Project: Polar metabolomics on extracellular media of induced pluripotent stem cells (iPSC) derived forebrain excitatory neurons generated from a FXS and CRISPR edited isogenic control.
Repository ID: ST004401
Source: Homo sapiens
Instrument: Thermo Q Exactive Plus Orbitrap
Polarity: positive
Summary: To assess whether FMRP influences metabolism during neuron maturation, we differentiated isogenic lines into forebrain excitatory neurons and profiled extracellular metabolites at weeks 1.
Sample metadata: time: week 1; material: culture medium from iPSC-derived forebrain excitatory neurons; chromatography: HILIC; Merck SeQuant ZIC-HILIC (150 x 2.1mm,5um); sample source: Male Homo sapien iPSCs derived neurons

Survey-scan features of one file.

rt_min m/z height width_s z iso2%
15.86 170.925 2.2e4 9 - -
15.86 154.097 2.2e4 16 - -
15.89 123.092 3.0e4 22 - -
15.89 229.235 2.3e4 52 - -
15.89 118.069 2.1e4 17 - -
15.89 129.070 1.9e4 15 - -
15.91 212.986 3.0e4 19 - -
15.91 220.170 2.7e4 28 - -
15.91 283.165 2.5e4 17 - -
15.91 219.983 2.5e4 16 - -
15.91 170.093 1.7e4 15 - -
15.93 188.107 2.4e4 10 - -
15.93 168.946 2.3e4 33 - -
15.96 95.061 3.9e5 9 - -
15.96 180.138 2.5e4 45 - -
15.96 216.123 2.1e4 13 - -
15.98 104.071 3.0e5 15 - -
15.98 97.065 2.4e4 19 - -
16.01 275.091 2.7e4 126 - -
16.01 125.986 2.4e4 25 - -
16.01 179.118 1.9e4 19 - -
16.03 212.087 3.7e4 10 - -
16.03 106.051 2.2e4 23 - -
16.03 196.133 2.1e4 23 - -
16.03 237.909 2.0e4 33 - -
16.03 199.185 1.8e4 15 - -
16.06 153.091 2.4e4 15 - -
16.06 130.933 2.3e4 10 - -
16.06 209.165 2.0e4 12 - -
16.06 148.087 1.9e4 22 - -
16.08 221.932 1.7e4 10 - -
16.10 137.107 2.2e4 17 - -
16.13 220.170 2.5e4 7 - -
16.13 98.985 1.9e4 16 - -
16.13 274.057 1.9e4 25 - -
16.13 103.131 1.4e4 13 - -
16.15 104.071 2.8e5 7 - -
16.15 74.061 2.3e5 26 - -
16.15 128.071 1.9e5 33 - -
16.15 118.083 6.3e4 57 - -
16.15 190.134 2.4e4 17 - -
16.15 241.216 1.8e4 12 - -
16.18 259.891 2.4e4 19 - -
16.18 154.097 2.3e4 15 - -
16.18 118.069 1.6e4 7 - -
16.20 124.041 1.4e5 35 - -
16.20 251.070 2.3e4 10 - -
16.20 282.933 2.1e4 9 - -
16.20 126.078 1.7e4 12 - -
16.22 230.175 1.9e4 19 - -
16.25 227.200 2.1e4 10 - -
16.25 203.107 2.0e4 12 - -
16.27 180.138 2.1e4 12 - -
16.27 134.060 1.7e4 13 - -
16.30 83.050 2.9e4 13 - -
16.32 129.070 2.5e4 13 - -
16.35 221.931 2.2e4 9 - -
